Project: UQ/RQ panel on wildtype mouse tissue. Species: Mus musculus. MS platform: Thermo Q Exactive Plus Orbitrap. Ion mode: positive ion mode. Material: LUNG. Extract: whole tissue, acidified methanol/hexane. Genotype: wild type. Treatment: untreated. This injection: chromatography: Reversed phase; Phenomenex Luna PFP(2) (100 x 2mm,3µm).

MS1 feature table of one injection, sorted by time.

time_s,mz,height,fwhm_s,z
560,830.648,2.5e4,7,-
560,665.460,6.0e4,8,-
560,941.736,5.1e4,1,-
560,619.432,4.9e4,30,-
560,967.655,4.8e4,14,-
560,880.597,4.2e4,27,-
560,731.541,4.1e4,8,-
560,813.621,3.9e4,3,-
560,616.625,3.2e4,4,-
560,890.643,3.0e4,9,-
560,645.447,2.9e4,16,-
560,753.496,2.8e4,6,-
560,900.666,2.8e4,2,-
560,955.711,2.7e4,2,-
560,969.739,2.7e4,2,1
560,769.609,2.6e4,3,-
560,721.483,2.6e4,3,-
560,821.592,2.3e4,4,-
560,671.469,3.2e4,7,-
560,847.635,3.1e4,3,1
560,818.609,3.1e4,18,-
560,809.547,2.5e4,5,-
560,810.552,2.5e4,6,-
561,899.712,4.6e4,3,-
561,615.591,6.3e4,4,-
561,644.492,2.3e4,6,-
562,903.620,2.8e4,2,-
562,928.722,4.3e4,1,-
562,839.653,3.9e4,1,-
562,864.615,3.9e4,4,-
562,759.578,3.8e4,44,-
562,955.718,3.1e4,3,-
562,959.715,3.0e4,4,-
562,649.440,4.6e4,23,-
562,647.472,4.4e4,4,-
562,967.647,3.8e4,3,-
562,846.623,3.5e4,17,-
562,693.457,2.7e4,1,-
562,815.658,2.5e4,2,-
562,675.492,2.5e4,2,1
562,777.574,2.4e4,12,-
562,972.743,2.3e4,8,-
563,839.669,2.6e4,1,-
563,901.683,3.1e4,5,-
563,829.616,2.8e4,1,-
563,965.723,2.6e4,1,1
563,833.420,2.6e4,3,-
563,888.740,2.4e4,2,-
563,648.471,2.4e4,8,-
564,813.615,3.7e4,5,-
564,827.612,3.2e4,2,-
564,963.717,2.6e4,2,-
564,811.578,2.6e4,2,-
564,949.666,5.1e4,21,1
564,814.653,3.8e4,5,-
564,889.663,6.0e4,20,-
564,899.721,5.0e4,5,-
564,639.351,4.3e4,15,-
564,929.685,4.0e4,3,1
564,906.650,3.9e4,3,-
564,677.477,3.5e4,13,-
564,757.590,3.2e4,3,-
564,817.590,3.2e4,2,-
564,969.725,2.9e4,4,-
564,815.639,2.8e4,14,-
564,829.625,2.7e4,4,-
564,977.696,2.4e4,10,1
564,853.593,2.4e4,3,-
564,973.734,2.4e4,1,-
564,877.575,2.3e4,2,-
564,707.473,2.8e4,15,-
564,967.647,3.9e4,1,1
564,906.660,3.9e4,1,-
564,946.729,3.8e4,21,-
564,993.669,3.2e4,11,-
564,959.722,2.5e4,3,-
564,723.501,2.4e4,4,-
564,851.569,2.4e4,3,-
564,646.624,2.3e4,7,1
564,602.594,2.3e4,1,-
564,839.661,4.2e4,2,-
564,845.622,4.1e4,16,-
564,902.689,3.6e4,12,-
564,793.552,3.4e4,11,-
564,748.532,3.0e4,21,-
564,797.566,2.9e4,3,-
564,957.707,2.9e4,8,1
564,954.730,2.7e4,23,-
564,804.589,2.5e4,7,-
564,688.527,2.4e4,3,-
564,963.733,2.3e4,3,-
565,901.697,3.3e4,2,-
565,788.596,2.8e4,8,-
565,925.707,5.9e4,1,1
565,916.686,3.1e4,2,-
565,830.642,2.3e4,2,-
565,941.726,5.5e4,6,-
565,782.569,3.3e4,9,-
565,637.394,2.6e4,10,-
565,675.499,2.6e4,3,-
565,753.505,2.4e4,2,-
565,723.508,2.4e4,2,-
565,615.590,5.5e4,1,-
566,621.441,4.6e4,1,-
566,774.447,5.8e4,1,-
566,955.722,2.7e4,1,-
566,924.745,5.0e4,2,-
567,644.493,2.4e4,8,-
567,665.455,4.5e4,2,-
567,648.466,2.6e4,2,-
567,752.515,4.1e4,4,-
567,817.590,2.9e4,1,-
567,753.487,2.3e4,1,-
567,665.460,5.7e4,17,-
567,647.474,4.4e4,2,-
567,813.620,4.2e4,3,-
567,825.584,3.0e4,2,-
567,811.588,3.0e4,1,-
567,616.626,3.0e4,1,-
567,671.473,3.0e4,2,-
567,827.598,2.8e4,4,-
567,833.561,2.7e4,8,-
567,783.564,2.7e4,2,-
567,961.711,2.4e4,2,-
568,842.693,4.1e4,25,-
568,785.579,3.8e4,9,-
568,906.652,3.8e4,2,-
568,675.500,3.1e4,8,-
568,950.663,3.0e4,4,-
568,782.575,2.9e4,1,-
568,963.722,2.9e4,5,1
568,947.731,2.8e4,1,-
568,995.688,2.6e4,3,-
568,830.648,2.5e4,3,-
568,877.583,2.3e4,2,-
568,846.636,2.3e4,2,-
568,750.525,2.3e4,14,-
568,681.497,2.4e4,7,-
569,969.727,2.9e4,2,-
569,796.638,2.7e4,2,-
569,829.618,2.6e4,1,-
569,906.660,3.5e4,2,-
569,623.377,2.3e4,7,-
569,967.649,3.5e4,1,1
569,817.615,3.4e4,1,-
569,778.565,3.0e4,12,-
569,811.586,2.7e4,2,-
569,621.442,5.1e4,4,-
569,949.672,4.8e4,1,-
569,901.688,3.8e4,4,-
569,952.703,3.2e4,3,-
569,775.430,3.1e4,8,-
569,900.673,3.0e4,1,-
569,797.568,2.8e4,1,-
569,743.435,2.7e4,1,1
569,930.706,2.6e4,7,-
569,727.410,2.6e4,25,-
569,645.456,2.6e4,2,-
569,995.679,2.6e4,10,-
569,993.668,2.5e4,8,-
569,783.573,2.5e4,3,-
569,970.728,2.3e4,5,-
569,941.729,6.1e4,9,-
569,839.662,4.0e4,6,-
569,864.619,3.5e4,10,-
569,811.600,3.0e4,2,-
569,900.661,2.5e4,1,-
569,809.553,2.5e4,2,-
569,821.596,2.5e4,6,-
569,833.416,2.4e4,2,-
569,924.746,4.9e4,2,-
569,635.418,3.5e4,10,-
570,788.600,2.3e4,3,-
570,753.499,2.5e4,2,-
571,906.650,5.0e4,2,-
571,752.507,4.4e4,2,-
571,817.616,3.7e4,5,-
571,901.680,3.7e4,2,-
571,796.632,2.7e4,4,-
571,957.711,2.6e4,3,-
571,861.626,5.0e4,9,-
571,926.699,4.3e4,10,-
571,639.351,3.7e4,2,-
571,757.590,2.8e4,2,-
571,647.474,4.4e4,2,-
571,967.650,4.4e4,10,-
571,731.539,4.2e4,13,-
571,847.632,3.9e4,14,-
571,950.665,3.8e4,2,-
571,813.618,3.7e4,5,-
571,859.672,3.5e4,3,-
571,959.714,2.8e4,6,-
571,971.739,2.8e4,2,1
571,903.621,2.7e4,1,-
571,830.650,2.5e4,2,-
571,890.640,2.4e4,2,-
571,993.678,2.4e4,2,-
571,888.749,2.4e4,2,-
571,965.695,2.5e4,2,-
571,647.461,4.3e4,2,-
572,750.521,2.5e4,6,-
572,796.547,2.4e4,3,-
572,775.426,2.4e4,3,-
572,644.492,2.4e4,1,-
572,924.778,6.2e4,4,-
572,841.687,5.8e4,21,-
572,902.689,3.8e4,12,-
572,671.463,2.7e4,5,-
572,743.418,2.6e4,4,-
572,755.565,2.3e4,2,-
572,809.557,2.3e4,2,-
573,621.441,5.8e4,1,-
573,647.474,5.2e4,3,1
573,949.669,5.1e4,4,-
573,945.731,5.0e4,47,1
573,747.522,4.9e4,29,-
573,929.698,4.8e4,10,1
573,953.717,4.6e4,18,1
573,639.336,4.5e4,2,-
573,649.440,4.5e4,6,-
573,906.652,4.5e4,11,-
573,787.591,4.3e4,27,1
573,872.746,4.2e4,17,-
573,837.578,4.1e4,5,-
573,814.649,4.0e4,13,-
573,856.653,3.9e4,22,-
573,840.681,3.9e4,21,-
573,701.399,3.8e4,25,-
573,901.689,3.7e4,10,-
573,693.461,3.7e4,12,1
573,800.567,3.7e4,31,-
573,942.719,3.6e4,5,-
573,947.744,3.5e4,1,-
573,673.487,3.5e4,15,-
573,827.605,3.3e4,12,-
573,969.727,3.3e4,2,-
573,944.721,3.2e4,12,-
573,629.607,3.2e4,10,-
573,829.632,3.1e4,4,-
573,811.576,3.1e4,2,-
573,833.560,3.0e4,9,-
573,955.729,3.0e4,7,1
573,786.603,2.9e4,21,-
573,757.570,2.8e4,7,-
573,959.717,2.8e4,10,1
573,900.675,2.8e4,2,-
573,833.419,2.6e4,2,-
573,623.376,2.6e4,7,-
573,645.452,2.4e4,2,-
573,661.445,2.4e4,2,-
573,877.600,2.3e4,2,1
573,679.459,3.6e4,2,-
573,749.533,2.3e4,9,-
573,805.567,2.4e4,4,-
573,839.653,3.6e4,1,-
573,923.636,3.4e4,1,-
573,721.490,2.5e4,11,-
573,853.595,2.3e4,1,-
573,814.659,4.1e4,2,-
573,639.352,3.0e4,1,1
573,977.694,2.6e4,9,1
574,813.613,4.1e4,2,-
574,788.598,2.5e4,1,-
574,965.699,2.3e4,1,-
574,924.744,4.5e4,1,-
574,952.695,3.6e4,10,-
574,825.596,2.3e4,1,-
574,787.597,2.5e4,1,-
574,888.738,2.5e4,1,-
575,947.731,3.3e4,4,-
575,815.640,2.6e4,16,-
575,957.706,2.4e4,3,-
575,903.617,2.4e4,3,-
575,880.598,3.5e4,8,-
575,839.664,3.5e4,2,-
575,942.724,3.2e4,5,-
575,950.663,3.1e4,7,-
575,969.725,2.8e4,1,-
575,775.431,2.5e4,2,-
575,859.705,2.9e4,2,-
575,924.777,5.1e4,1,-
575,639.351,3.5e4,2,-
575,963.732,2.8e4,10,-
575,965.719,2.3e4,2,-
575,621.432,4.9e4,4,-
575,770.613,3.0e4,2,-
575,671.471,2.7e4,13,-
575,750.529,2.6e4,8,-
575,961.716,2.5e4,3,-
575,804.591,2.4e4,6,-
575,853.607,2.3e4,2,-
575,788.598,2.5e4,2,-
576,743.435,2.4e4,4,-
576,833.435,2.4e4,1,-
576,924.745,4.4e4,1,-
576,649.443,3.2e4,1,-
576,673.491,2.7e4,3,-
576,681.498,2.5e4,7,-
576,941.734,5.5e4,2,-
576,813.621,4.1e4,7,-
576,916.696,3.5e4,16,-
576,817.590,3.1e4,4,-
576,890.644,2.9e4,5,-
576,969.725,2.5e4,1,-
576,847.636,2.4e4,1,-
576,900.670,2.4e4,1,-
576,830.636,2.3e4,2,-
576,661.452,2.3e4,2,-
576,925.709,5.8e4,1,-
576,957.712,2.5e4,7,1
577,809.549,2.4e4,3,-
577,774.435,5.7e4,2,1
577,639.335,3.8e4,2,-
577,770.623,3.2e4,3,-
577,785.588,3.2e4,3,-
577,817.615,3.1e4,2,-
577,811.581,2.7e4,4,-
577,796.544,2.6e4,5,-
577,707.475,2.6e4,4,-
577,970.727,2.4e4,3,-
577,755.565,2.4e4,4,-
577,679.464,3.1e4,3,-
577,969.708,2.5e4,1,-
578,647.474,4.1e4,3,-
578,849.584,2.3e4,1,-
578,644.504,2.3e4,1,-
578,900.668,2.5e4,2,-
578,635.414,2.7e4,6,-
578,856.645,2.6e4,2,-
579,961.724,2.3e4,5,-
579,899.719,4.6e4,3,-
579,743.421,2.7e4,2,-
579,774.447,5.7e4,2,-
579,941.725,5.4e4,6,1
579,953.721,4.6e4,7,-
579,649.443,4.4e4,2,-
579,837.581,3.5e4,7,-
579,906.659,3.3e4,3,-
579,775.430,2.9e4,1,-
579,888.754,2.6e4,2,-
579,810.556,2.3e4,2,-
579,723.491,2.3e4,1,-
579,925.710,6.1e4,4,-
579,616.590,4.8e4,136,-
579,889.660,4.6e4,2,-
579,924.747,4.4e4,3,-
579,859.673,3.7e4,8,-
579,639.351,3.5e4,3,1
579,757.569,3.1e4,6,-
579,645.448,2.8e4,3,-
579,673.487,2.8e4,2,-
579,969.717,2.5e4,1,-
579,821.592,2.4e4,3,-
579,629.618,2.4e4,3,-
579,903.616,2.3e4,1,1
580,951.682,5.8e4,3,-
580,929.692,4.4e4,4,-
580,647.462,4.0e4,2,-
580,814.658,3.5e4,1,-
580,847.628,3.4e4,7,-
580,605.524,3.2e4,4,1
580,864.616,2.9e4,3,-
580,862.626,2.8e4,11,-
580,900.659,2.4e4,1,-
580,774.433,5.6e4,2,-
580,843.681,3.1e4,7,-
580,845.619,3.0e4,2,-
580,902.689,2.9e4,3,-
580,930.709,2.6e4,4,-
580,648.476,2.5e4,1,-
580,890.643,2.4e4,1,-
580,833.420,2.3e4,3,-
580,950.666,2.6e4,2,-
581,866.698,4.3e4,4,-
581,649.437,4.0e4,4,-
581,677.472,3.2e4,3,-
581,743.434,2.9e4,3,-
581,671.459,2.5e4,3,-
581,924.780,5.1e4,3,-
581,926.713,3.5e4,2,-
581,947.736,2.7e4,1,-
581,629.607,2.3e4,2,-
581,847.621,2.3e4,1,-
581,814.652,3.4e4,2,-
581,774.577,2.9e4,2,-
581,889.655,4.0e4,1,-
581,639.335,3.7e4,1,-
581,839.665,3.6e4,1,-
581,929.706,3.5e4,2,-
581,757.444,3.1e4,2,-
581,693.454,3.1e4,2,-
581,793.550,3.1e4,7,-
581,864.631,3.0e4,2,-
581,775.430,3.0e4,1,-
582,688.522,2.3e4,11,-
582,639.352,2.7e4,2,-
582,892.711,3.8e4,1,-
582,816.533,3.5e4,3,-
582,650.435,3.3e4,2,1
582,902.717,2.4e4,1,-
